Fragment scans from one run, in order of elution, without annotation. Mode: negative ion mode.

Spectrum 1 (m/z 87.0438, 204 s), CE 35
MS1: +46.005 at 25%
52.8710(2)  73.7751(3)  76.3779(2)  80.6344(2)
87.0439(100)

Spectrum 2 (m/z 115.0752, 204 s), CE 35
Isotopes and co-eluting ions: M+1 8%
71.0126(9)  71.0490(10)  73.0394(8)  74.1012(4)
83.9984(5)  86.0432(5)  97.9300(10)  115.0753(100)

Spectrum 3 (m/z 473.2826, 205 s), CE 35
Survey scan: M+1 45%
96.0849(1)  146.9768(1)  154.0352(1)  205.1594(8)
276.7569(1)  353.9931(1)  399.3840(1)  457.2497(3)
473.2827(100)

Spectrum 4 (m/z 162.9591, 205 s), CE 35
56.9946(100)  61.9872(5)  65.0133(2)  82.0399(5)
118.9917(3)  121.0509(20)  122.9665(37)  136.0507(3)
140.9772(30)  162.9594(10)

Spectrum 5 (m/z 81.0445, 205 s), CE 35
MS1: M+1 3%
64.0181(6)  65.0133(18)  81.0446(100)

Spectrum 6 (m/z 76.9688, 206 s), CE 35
59.9661(4)  59.9841(4)  76.9688(100)

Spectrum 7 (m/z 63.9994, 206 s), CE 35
55.6675(2)  59.6580(2)  63.9995(100)

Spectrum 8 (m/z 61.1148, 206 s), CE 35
60.9919(100)

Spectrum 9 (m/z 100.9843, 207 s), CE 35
56.9946(100)  58.0286(21)  60.9920(58)  84.9500(23)

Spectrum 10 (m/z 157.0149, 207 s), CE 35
65.0134(4)  78.9721(5)  79.9799(7)  85.0648(2)
90.9701(51)  92.0494(17)  93.0527(60)  113.0599(2)
113.0960(3)  115.0292(3)  130.0400(11)  135.9675(2)
139.0759(3)  157.0152(100)

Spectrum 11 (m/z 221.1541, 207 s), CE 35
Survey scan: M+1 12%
56.9946(2)  59.9842(1)  76.9616(1)  96.0809(1)
123.9009(1)  138.8953(1)  154.9467(1)  164.0834(1)
177.0910(1)  207.1386(2)  216.1056(5)  221.1544(100)

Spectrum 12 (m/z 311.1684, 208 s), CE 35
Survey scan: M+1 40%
56.9946(4)  61.9872(1)  79.9562(1)  166.0536(7)
168.1460(1)  183.0116(15)  184.0195(4)  188.9388(21)
204.9130(13)  206.9496(8)  226.9688(1)  250.9401(2)
266.9137(2)  311.1689(100)

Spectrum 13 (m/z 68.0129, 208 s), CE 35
50.0024(37)  51.2847(1)  52.5192(1)  56.0263(1)
57.5640(1)  59.3779(1)  61.8098(1)  64.9362(1)
65.9974(3)  68.0130(100)

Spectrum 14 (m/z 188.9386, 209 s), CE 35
56.9946(94)  59.0126(2)  59.9841(17)  71.0126(3)
83.0126(5)  83.0490(12)  87.0073(2)  102.0550(2)
105.0145(3)  106.0397(3)  110.1056(2)  113.0231(3)
162.9594(4)  188.9387(100)

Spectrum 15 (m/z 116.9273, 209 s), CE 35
59.0126(1)  60.9918(1)  68.0126(1)  71.0489(1)
73.0282(2)  88.1018(1)  90.0085(2)  94.9422(1)
99.9246(20)  104.8805(1)  116.9274(100)

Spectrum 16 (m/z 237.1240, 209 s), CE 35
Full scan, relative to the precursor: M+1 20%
73.9385(1)  74.0151(1)  89.0416(1)  119.0778(1)
150.1278(1)  157.0502(1)  164.1926(1)  178.0945(1)
193.1341(7)  237.1243(100)

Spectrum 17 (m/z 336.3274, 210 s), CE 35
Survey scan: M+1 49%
58.0286(4)  61.9870(2)  87.9744(2)  131.9089(2)
142.8316(2)  203.8953(2)  226.9725(2)  254.9066(4)
274.8813(2)  318.8880(3)  336.3275(100)

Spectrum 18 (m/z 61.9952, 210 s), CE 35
60.9919(1)  61.9872(100)  61.9952(38)

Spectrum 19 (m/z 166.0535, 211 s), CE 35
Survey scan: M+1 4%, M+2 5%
79.9561(46)  80.9640(4)  166.0535(100)

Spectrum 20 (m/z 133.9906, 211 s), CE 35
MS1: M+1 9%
65.0134(6)  65.9974(2)  79.9561(2)  80.9640(100)
92.0130(4)  107.0241(7)  107.0353(4)  133.9907(23)

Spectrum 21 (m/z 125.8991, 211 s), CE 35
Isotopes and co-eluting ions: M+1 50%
60.0748(2)  102.0075(2)  115.8703(3)  125.8987(100)

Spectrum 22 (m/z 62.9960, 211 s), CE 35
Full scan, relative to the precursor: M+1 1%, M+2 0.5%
62.9961(100)

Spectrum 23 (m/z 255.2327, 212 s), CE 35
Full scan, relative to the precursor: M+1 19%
255.2329(100)

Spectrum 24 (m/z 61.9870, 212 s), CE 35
60.9920(1)  61.9872(100)  61.9952(35)

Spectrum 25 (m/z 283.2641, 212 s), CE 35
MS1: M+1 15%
283.2642(100)

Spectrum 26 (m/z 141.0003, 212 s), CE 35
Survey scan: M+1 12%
63.9613(100)  67.9505(14)  68.0830(14)  74.9927(60)
93.0334(20)  97.9103(13)  135.0792(13)  141.0007(86)

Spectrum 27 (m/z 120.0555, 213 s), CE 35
61.9871(7)  63.0164(3)  65.9974(3)  73.9993(3)
79.0289(4)  79.9559(6)  92.8580(3)  103.9191(5)
120.0556(100)

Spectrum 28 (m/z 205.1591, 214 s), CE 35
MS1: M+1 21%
56.9946(8)  59.9840(2)  72.9685(1)  166.0536(4)
189.1280(1)  205.1593(100)

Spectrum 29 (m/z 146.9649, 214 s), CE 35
61.9872(100)  105.0448(2)

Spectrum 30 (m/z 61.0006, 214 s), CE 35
60.9919(100)

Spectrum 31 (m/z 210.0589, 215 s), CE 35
63.9612(14)  64.9691(14)  89.9641(1)  92.0493(9)
93.0334(2)  122.0316(2)  124.9905(1)  141.0006(67)
146.0971(2)  156.0116(60)  156.0562(2)  183.0668(2)
210.0590(100)

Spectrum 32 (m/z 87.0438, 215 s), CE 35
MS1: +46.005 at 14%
61.0951(2)  65.0364(2)  67.8350(2)  67.8373(2)
67.8669(2)  70.6882(2)  70.7156(2)  70.7384(2)
73.7941(2)  73.8380(2)  87.0440(100)

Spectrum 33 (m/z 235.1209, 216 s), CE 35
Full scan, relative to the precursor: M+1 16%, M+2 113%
87.0553(1)  149.0964(1)  177.0914(33)  190.0994(3)
201.0917(1)  203.0713(1)  207.1388(3)  216.1029(2)
217.0869(3)  217.1099(4)  218.0945(14)  220.0975(6)
220.1469(2)  235.1213(100)

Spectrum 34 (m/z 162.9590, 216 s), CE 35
56.9946(100)  61.9872(5)  82.0398(4)  100.9844(2)
121.0398(3)  121.0508(20)  122.9664(45)  136.0505(6)
140.9772(33)  162.9592(10)

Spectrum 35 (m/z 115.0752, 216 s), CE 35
59.0126(5)  71.0127(5)  71.0490(10)  73.0395(8)
96.0849(4)  97.9302(7)  115.0753(100)

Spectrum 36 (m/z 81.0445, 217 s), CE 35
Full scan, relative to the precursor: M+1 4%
64.0181(5)  65.0133(20)  81.0446(100)

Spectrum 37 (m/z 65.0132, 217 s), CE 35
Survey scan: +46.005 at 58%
64.0055(2)  64.9691(2)  65.0133(100)

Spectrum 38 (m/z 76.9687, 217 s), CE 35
59.9661(3)  59.9841(3)  76.9688(100)

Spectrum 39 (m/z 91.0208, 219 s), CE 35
50.0024(77)  59.9661(14)  64.0181(23)  65.0133(13)
74.9896(100)  75.9610(13)  91.0209(56)

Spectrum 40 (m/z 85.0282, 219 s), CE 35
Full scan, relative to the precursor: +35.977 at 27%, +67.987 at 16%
68.9551(30)  78.9434(13)  85.0283(100)

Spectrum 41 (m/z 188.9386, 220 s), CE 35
56.9946(87)  59.9841(17)  79.9557(2)  81.0334(3)
83.0125(2)  83.0490(12)  102.0547(2)  106.0400(3)
145.0493(2)  147.0667(4)  162.9593(4)  188.9387(100)

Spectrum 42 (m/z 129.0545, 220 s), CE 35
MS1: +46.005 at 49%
86.0011(58)  91.9193(53)  109.9108(59)  129.0550(100)

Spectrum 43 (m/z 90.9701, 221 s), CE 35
50.0024(56)  59.9661(15)  64.0181(6)  72.0615(4)
74.9896(82)  75.9610(15)  90.9702(100)

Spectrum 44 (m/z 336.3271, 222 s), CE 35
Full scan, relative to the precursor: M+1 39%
58.0286(4)  61.9871(2)  101.9904(2)  254.9064(3)
274.8809(4)  318.8890(2)  336.3275(100)

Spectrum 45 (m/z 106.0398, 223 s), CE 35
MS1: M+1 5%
57.0253(1)  59.9953(1)  64.0181(11)  65.0133(15)
106.0399(100)

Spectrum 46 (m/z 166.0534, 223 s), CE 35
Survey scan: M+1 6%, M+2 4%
79.9561(47)  80.9640(3)  166.0535(100)

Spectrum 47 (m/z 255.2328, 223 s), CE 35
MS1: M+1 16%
255.2329(100)

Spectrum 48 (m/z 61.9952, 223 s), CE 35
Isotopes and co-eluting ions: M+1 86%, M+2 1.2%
61.9872(100)  61.9952(34)

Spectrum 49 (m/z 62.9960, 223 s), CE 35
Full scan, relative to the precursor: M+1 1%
60.9920(1)  62.9962(100)

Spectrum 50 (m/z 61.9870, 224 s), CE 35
60.9919(1)  61.9872(100)  61.9952(35)

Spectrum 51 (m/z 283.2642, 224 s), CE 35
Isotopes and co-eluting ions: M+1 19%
283.2643(100)

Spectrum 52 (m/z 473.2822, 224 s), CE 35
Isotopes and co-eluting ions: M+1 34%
59.9237(1)  79.0250(1)  88.0192(1)  205.1592(7)
224.0886(1)  249.2720(1)  457.2505(4)  473.2829(100)

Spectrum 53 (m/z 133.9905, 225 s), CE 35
65.0134(3)  79.9561(3)  80.9640(100)  107.0239(4)
107.0350(5)  133.9908(20)

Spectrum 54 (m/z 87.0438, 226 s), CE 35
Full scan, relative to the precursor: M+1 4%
75.0891(1)  79.0349(1)  82.0905(1)  87.0439(100)

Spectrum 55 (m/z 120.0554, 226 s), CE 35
56.0880(3)  61.9871(6)  65.9974(5)  70.0911(3)
79.0289(7)  79.9560(4)  83.9070(3)  103.9188(4)
120.0556(100)

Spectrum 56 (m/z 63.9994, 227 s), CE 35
58.0755(2)  63.9995(100)

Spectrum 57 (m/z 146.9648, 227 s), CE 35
61.9872(100)  119.0241(3)

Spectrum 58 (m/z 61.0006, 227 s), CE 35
60.9919(100)

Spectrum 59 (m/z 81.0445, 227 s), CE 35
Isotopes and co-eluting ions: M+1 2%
64.0181(6)  65.0133(17)  73.9831(1)  74.0379(1)
81.0446(100)

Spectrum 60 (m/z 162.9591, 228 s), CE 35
56.9946(100)  61.9871(4)  65.0132(2)  82.0398(4)
120.0432(3)  120.0555(4)  121.0397(3)  121.0509(22)
122.9665(38)  135.0439(3)  136.0506(4)  140.9772(27)
162.9594(9)

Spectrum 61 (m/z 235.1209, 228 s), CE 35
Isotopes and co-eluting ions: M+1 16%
149.0964(1)  177.0913(34)  190.0992(3)  201.0922(1)
203.0707(2)  207.1387(3)  216.1025(2)  217.0866(5)
217.1105(5)  218.0945(13)  220.0978(5)  220.1464(3)
222.1276(1)  235.1212(100)

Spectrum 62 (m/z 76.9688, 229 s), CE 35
59.9661(3)  59.9841(4)  76.9688(100)

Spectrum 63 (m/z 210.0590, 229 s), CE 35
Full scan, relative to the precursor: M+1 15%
63.9612(13)  64.9690(15)  68.0492(2)  91.0415(2)
92.0495(8)  93.0334(2)  134.0272(2)  141.0006(69)
146.0963(2)  147.8089(2)  156.0116(62)  183.0670(4)
192.9027(2)  210.0590(100)

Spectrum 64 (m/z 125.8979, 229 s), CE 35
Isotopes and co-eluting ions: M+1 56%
55.5265(2)  59.7387(2)  59.7858(3)  70.1510(2)
76.1696(2)  78.3584(2)  80.3226(3)  86.2763(2)
96.6297(2)  104.7508(2)  115.2472(2)  125.8988(100)

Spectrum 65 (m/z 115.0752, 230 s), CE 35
53.9990(3)  59.8863(4)  71.0127(8)  71.0490(9)
73.0396(10)  97.9302(8)  115.0753(100)

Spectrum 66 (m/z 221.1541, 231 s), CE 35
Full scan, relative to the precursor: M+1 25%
56.9946(2)  121.0281(1)  127.0759(1)  144.1116(1)
187.0695(1)  207.1389(1)  221.1543(100)

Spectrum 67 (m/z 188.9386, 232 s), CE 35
56.9947(93)  59.9841(14)  65.0133(3)  81.0334(5)
83.0491(30)  106.0400(3)  114.9641(2)  130.0401(2)
145.0497(6)  147.0668(3)  148.0514(2)  162.0665(2)
162.9594(5)  188.9389(100)

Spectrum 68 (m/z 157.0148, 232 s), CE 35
65.0134(5)  78.9721(4)  79.9800(6)  89.0134(2)
90.9702(51)  91.0290(3)  92.0494(15)  93.0527(58)
113.0600(2)  113.0965(2)  115.0293(4)  130.0401(19)
134.9724(2)  157.0153(100)

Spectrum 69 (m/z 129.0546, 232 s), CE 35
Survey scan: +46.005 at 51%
65.0134(100)  70.8927(62)  111.0439(90)  129.0542(90)

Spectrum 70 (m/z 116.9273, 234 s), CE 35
59.0128(1)  60.9920(1)  73.0283(2)  76.9296(1)
82.8666(1)  90.0086(2)  99.9247(21)  100.0028(1)
116.9275(100)

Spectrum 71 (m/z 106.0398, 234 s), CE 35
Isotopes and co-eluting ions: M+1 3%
59.9953(1)  64.0180(11)  65.0133(15)  79.0289(1)
106.0399(100)

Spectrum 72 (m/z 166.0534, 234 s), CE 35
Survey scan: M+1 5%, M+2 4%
79.9561(47)  80.9640(4)  166.0535(100)

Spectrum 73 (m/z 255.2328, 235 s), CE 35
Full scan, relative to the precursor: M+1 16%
255.2329(100)

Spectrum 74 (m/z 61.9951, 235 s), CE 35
60.9919(1)  61.9872(100)  61.9952(34)

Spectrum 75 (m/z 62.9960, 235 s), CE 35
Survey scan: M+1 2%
60.9919(1)  62.9961(100)

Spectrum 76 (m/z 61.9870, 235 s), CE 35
60.9920(1)  61.9872(100)  61.9952(34)

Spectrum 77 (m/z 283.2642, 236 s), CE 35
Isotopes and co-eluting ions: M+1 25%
283.2643(100)

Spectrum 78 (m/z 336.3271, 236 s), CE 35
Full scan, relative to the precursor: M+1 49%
58.0286(6)  61.9871(3)  72.0017(2)  76.9202(3)
91.9242(2)  117.9909(2)  140.1400(2)  200.7935(2)
274.8813(6)  297.2775(2)  303.3210(2)  317.8897(2)
318.8876(3)  336.3275(100)

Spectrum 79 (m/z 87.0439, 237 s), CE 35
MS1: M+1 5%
76.8936(1)  76.9149(1)  87.0440(100)

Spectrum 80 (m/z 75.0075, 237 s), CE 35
52.5332(3)  53.7851(3)  59.3573(3)  59.9661(16)
72.9919(6)  75.0076(100)

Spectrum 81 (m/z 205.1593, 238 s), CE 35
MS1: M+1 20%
56.9946(7)  59.9841(2)  79.9561(1)  166.0537(4)
189.1280(1)  205.1594(100)

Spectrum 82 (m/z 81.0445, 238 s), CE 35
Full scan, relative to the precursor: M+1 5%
64.0181(5)  65.0133(19)  71.0251(1)  81.0446(100)

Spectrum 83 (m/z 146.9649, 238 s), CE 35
61.9872(100)  105.0447(2)  119.0243(2)

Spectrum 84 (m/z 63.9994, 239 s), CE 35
59.0767(2)  63.9995(100)

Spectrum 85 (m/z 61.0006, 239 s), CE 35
60.9919(100)

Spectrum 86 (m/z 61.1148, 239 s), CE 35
60.9919(100)

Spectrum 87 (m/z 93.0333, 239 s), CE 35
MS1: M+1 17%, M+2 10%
65.0133(3)  65.0385(2)  65.9973(1)  66.0337(1)
73.0102(3)  74.9895(2)  93.0334(100)

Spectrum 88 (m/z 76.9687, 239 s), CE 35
59.9661(3)  59.9841(3)  76.9688(100)

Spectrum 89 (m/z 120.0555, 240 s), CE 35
61.9872(10)  65.9973(6)  80.0180(4)  81.9781(4)
83.9686(3)  84.0934(4)  93.0336(4)  120.0557(100)

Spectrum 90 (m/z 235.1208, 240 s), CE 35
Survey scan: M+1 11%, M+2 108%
177.0914(36)  190.0996(2)  191.1071(1)  202.0866(1)
203.0708(2)  207.1387(4)  216.1027(1)  216.9210(1)
217.0867(5)  217.1101(5)  218.0945(15)  220.0979(5)
220.1462(2)  235.1213(100)

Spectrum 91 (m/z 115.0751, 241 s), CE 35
55.0282(4)  56.0406(4)  59.0126(4)  71.0127(11)
71.0491(15)  73.0396(8)  93.1300(4)  97.9303(5)
115.0753(100)

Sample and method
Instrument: Q Exactive
Study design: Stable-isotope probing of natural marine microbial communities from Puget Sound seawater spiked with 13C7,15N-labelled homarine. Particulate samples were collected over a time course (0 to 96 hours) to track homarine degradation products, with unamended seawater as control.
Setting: Puget Sound seawater, 8 m depth, summer
Method: HILIC negative mode DDA
Time: 12 hours
Latitude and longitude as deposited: 48.15 N, 123.01 W
Treatment: 13C7,15N-labelled homarine
Dose: 90 nM
Material: marine particulate matter on filter
Study: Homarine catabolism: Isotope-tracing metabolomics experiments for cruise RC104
